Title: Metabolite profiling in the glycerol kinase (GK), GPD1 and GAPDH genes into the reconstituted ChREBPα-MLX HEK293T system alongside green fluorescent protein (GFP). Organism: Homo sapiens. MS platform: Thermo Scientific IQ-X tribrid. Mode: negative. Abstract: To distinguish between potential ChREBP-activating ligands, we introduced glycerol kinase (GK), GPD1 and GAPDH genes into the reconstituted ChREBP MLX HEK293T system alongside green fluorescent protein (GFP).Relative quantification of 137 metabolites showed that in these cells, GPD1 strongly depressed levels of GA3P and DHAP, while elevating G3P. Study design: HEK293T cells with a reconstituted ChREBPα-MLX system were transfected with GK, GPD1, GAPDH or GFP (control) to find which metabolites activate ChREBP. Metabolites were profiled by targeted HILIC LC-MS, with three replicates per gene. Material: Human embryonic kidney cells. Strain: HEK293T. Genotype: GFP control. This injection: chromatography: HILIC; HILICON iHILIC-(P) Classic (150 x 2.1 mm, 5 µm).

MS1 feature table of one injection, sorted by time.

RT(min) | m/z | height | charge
8.92 | 145.062 | 1.1e5 | 1
8.92 | 243.042 | 9.3e4 | 1
8.92 | 80.965 | 7.1e4 | -
8.92 | 454.571 | 4.3e4 | 2
8.92 | 356.993 | 4.2e4 | -
8.92 | 341.019 | 3.4e4 | -
8.92 | 96.973 | 2.4e4 | -
8.92 | 286.015 | 2.4e4 | -
8.92 | 910.150 | 2.0e4 | 1
8.92 | 119.054 | 1.8e4 | -
8.92 | 171.041 | 1.7e4 | -
8.92 | 144.067 | 1.6e4 | -
8.92 | 236.988 | 1.6e4 | -
8.92 | 365.120 | 1.5e4 | -
8.94 | 308.099 | 1.4e5 | 1
8.94 | 259.016 | 1.2e5 | 1
8.94 | 481.085 | 8.2e4 | 1
8.94 | 449.152 | 6.6e4 | 1
8.94 | 179.020 | 6.0e4 | -
8.94 | 147.030 | 5.6e4 | -
8.94 | 86.025 | 4.8e4 | -
8.94 | 188.056 | 4.3e4 | -
8.94 | 465.109 | 4.0e4 | 1
8.94 | 445.053 | 3.6e4 | -
8.94 | 443.127 | 3.1e4 | -
8.94 | 128.040 | 2.3e4 | -
8.94 | 499.047 | 1.6e4 | -
8.94 | 344.110 | 1.5e4 | -
8.94 | 260.125 | 1.4e4 | -
8.94 | 579.060 | 1.4e4 | -
8.97 | 535.037 | 5.1e4 | -
8.97 | 391.058 | 4.2e4 | -
8.97 | 258.038 | 1.5e4 | -
8.97 | 358.126 | 1.5e4 | -
8.99 | 489.993 | 7.5e4 | 1
8.99 | 270.038 | 6.4e4 | -
8.99 | 478.096 | 4.7e4 | -
8.99 | 476.074 | 2.3e4 | -
8.99 | 511.963 | 2.1e4 | -
8.99 | 274.141 | 1.5e4 | -
8.99 | 168.997 | 1.4e4 | -
9.02 | 241.059 | 1.6e5 | 1
9.02 | 246.968 | 1.0e5 | -
9.02 | 268.916 | 7.3e4 | 1
9.02 | 150.980 | 5.2e4 | -
9.02 | 228.957 | 2.7e4 | -
9.02 | 266.968 | 2.3e4 | -
9.02 | 324.945 | 2.2e4 | -
9.02 | 429.020 | 2.0e4 | -
9.05 | 325.071 | 4.9e4 | 1
9.05 | 435.146 | 2.4e4 | -
9.05 | 459.031 | 2.1e4 | -
9.05 | 326.934 | 1.5e4 | -
9.07 | 282.020 | 1.9e5 | 2
9.07 | 345.034 | 9.8e4 | 1
9.07 | 603.003 | 5.3e4 | 1
9.07 | 587.029 | 4.6e4 | -
9.07 | 200.986 | 3.9e4 | -
9.07 | 700.980 | 2.4e4 | 1
9.07 | 591.044 | 2.1e4 | -
9.07 | 685.006 | 1.7e4 | -
9.07 | 351.104 | 1.7e4 | -
9.07 | 141.261 | 1.5e4 | -
9.07 | 141.265 | 1.4e4 | -
9.10 | 289.033 | 2.2e5 | 1
9.10 | 265.148 | 8.0e4 | 1
9.10 | 205.035 | 6.0e4 | -
9.10 | 196.895 | 4.3e4 | -
9.10 | 441.191 | 2.2e4 | -
9.12 | 502.951 | 5.1e4 | 1
9.12 | 250.972 | 4.2e4 | 2
9.12 | 150.971 | 2.7e4 | -
9.12 | 158.009 | 2.1e4 | -
9.12 | 209.030 | 1.9e4 | -
9.12 | 401.015 | 1.7e4 | -
9.12 | 125.036 | 1.7e4 | -
9.15 | 149.009 | 2.1e5 | 1
9.15 | 316.026 | 7.4e4 | -
9.15 | 96.960 | 3.8e4 | -
9.18 | 118.999 | 1.7e5 | -
9.18 | 75.009 | 3.7e4 | -
9.18 | 386.016 | 1.6e4 | -
9.20 | 289.115 | 4.1e4 | -
9.20 | 134.895 | 1.9e4 | -
9.20 | 94.030 | 1.4e4 | -
9.23 | 76.970 | 1.3e5 | -
9.23 | 101.024 | 1.3e5 | -
9.23 | 80.965 | 6.6e4 | -
9.23 | 194.906 | 6.0e4 | -
9.23 | 95.980 | 3.5e4 | -
9.23 | 170.996 | 2.6e4 | -
9.23 | 114.020 | 2.6e4 | -
9.23 | 172.958 | 2.2e4 | -
9.23 | 330.059 | 2.2e4 | -
9.23 | 103.999 | 1.9e4 | -
9.23 | 123.902 | 1.8e4 | -
9.23 | 272.883 | 1.4e4 | -
9.26 | 362.051 | 2.0e5 | 1
9.26 | 116.960 | 1.2e5 | -
9.26 | 89.026 | 1.1e5 | 1
9.26 | 536.068 | 7.2e4 | 1
9.26 | 154.965 | 5.6e4 | -
9.26 | 479.091 | 3.1e4 | 1
9.26 | 116.929 | 2.5e4 | -
9.26 | 424.076 | 2.3e4 | -
9.26 | 128.040 | 1.7e4 | -
9.26 | 97.041 | 1.5e4 | -
9.28 | 94.982 | 2.0e4 | -
9.28 | 332.110 | 1.5e4 | -
9.28 | 154.051 | 1.5e4 | -
9.31 | 545.007 | 1.7e5 | 1
9.31 | 319.043 | 1.1e5 | -
9.31 | 371.925 | 6.8e4 | -
9.31 | 369.977 | 3.3e4 | -
9.31 | 441.998 | 3.1e4 | -
9.31 | 309.956 | 2.3e4 | -
9.31 | 349.977 | 1.6e4 | -
9.31 | 360.105 | 1.5e4 | -
9.33 | 532.029 | 1.1e5 | -
9.33 | 250.973 | 4.2e4 | -
9.33 | 676.001 | 3.9e4 | -
9.33 | 194.022 | 3.7e4 | -
9.33 | 663.024 | 3.5e4 | -
9.33 | 425.080 | 3.1e4 | -
9.33 | 356.999 | 2.5e4 | -
9.33 | 440.950 | 2.0e4 | -
9.33 | 323.028 | 1.8e4 | -
9.33 | 358.947 | 1.5e4 | -
9.36 | 131.046 | 1.2e5 | -
9.36 | 219.562 | 5.3e4 | 2
9.36 | 519.051 | 3.9e4 | -
9.36 | 440.132 | 3.8e4 | 1
9.36 | 152.002 | 2.5e4 | -
9.36 | 199.001 | 2.2e4 | -
9.36 | 375.152 | 2.1e4 | -
9.39 | 325.071 | 6.7e4 | -
9.39 | 457.992 | 1.6e4 | -
9.41 | 317.099 | 1.9e5 | 1
9.41 | 275.088 | 7.7e4 | -
9.41 | 333.094 | 4.0e4 | -
9.41 | 465.476 | 2.7e4 | 2
9.41 | 787.987 | 2.3e4 | -
9.41 | 209.030 | 2.2e4 | -
9.41 | 262.963 | 1.5e4 | -
9.41 | 346.089 | 1.4e4 | -
9.41 | 800.965 | 1.4e4 | -
9.41 | 652.170 | 1.4e4 | -
9.44 | 138.971 | 1.0e5 | -
9.44 | 308.978 | 9.1e4 | -
9.44 | 211.001 | 4.0e4 | -
9.44 | 99.989 | 2.2e4 | -
9.44 | 770.024 | 1.4e4 | -
9.46 | 770.471 | 1.6e5 | 2
9.46 | 543.938 | 1.4e5 | 1
9.46 | 281.464 | 1.4e5 | 2
9.46 | 112.986 | 1.4e5 | -
9.46 | 535.948 | 1.3e5 | 2
9.46 | 90.971 | 1.3e5 | -
9.46 | 792.441 | 1.1e5 | 2
9.46 | 625.934 | 1.1e5 | 1
9.46 | 252.490 | 1.1e5 | -
9.46 | 74.994 | 9.5e4 | -
9.46 | 174.041 | 9.5e4 | -
9.46 | 271.464 | 9.2e4 | -
9.46 | 264.976 | 9.1e4 | 2
9.46 | 102.020 | 8.4e4 | -
9.46 | 524.962 | 8.1e4 | 2
9.46 | 293.486 | 7.7e4 | 2
9.46 | 282.462 | 6.3e4 | 2
9.46 | 563.934 | 6.1e4 | 1
9.46 | 567.937 | 6.1e4 | 1
9.46 | 308.491 | 5.8e4 | 2
9.46 | 538.944 | 5.3e4 | 2
9.46 | 565.913 | 5.0e4 | 1
9.46 | 536.948 | 5.0e4 | -
9.46 | 126.031 | 4.3e4 | -
9.46 | 113.055 | 4.2e4 | -
9.46 | 546.934 | 4.2e4 | 2
9.46 | 255.233 | 4.0e4 | -
9.46 | 82.030 | 4.0e4 | -
9.46 | 549.939 | 3.9e4 | 1
9.46 | 126.496 | 3.8e4 | -
9.46 | 789.445 | 3.8e4 | 2
9.46 | 124.007 | 3.7e4 | -
9.46 | 278.872 | 3.5e4 | -
9.46 | 129.056 | 3.4e4 | -
9.46 | 565.960 | 3.4e4 | -
9.46 | 561.946 | 3.3e4 | -
9.46 | 576.946 | 3.3e4 | 1
9.46 | 800.431 | 3.2e4 | 2
9.46 | 609.087 | 3.2e4 | -
9.46 | 88.004 | 3.0e4 | -
9.46 | 126.499 | 2.9e4 | -
9.46 | 276.981 | 2.9e4 | -
9.46 | 158.926 | 2.8e4 | -
9.46 | 312.464 | 2.8e4 | -
9.46 | 84.009 | 2.6e4 | -
9.46 | 292.967 | 2.5e4 | -
9.46 | 73.029 | 2.4e4 | -
9.46 | 260.862 | 2.4e4 | -
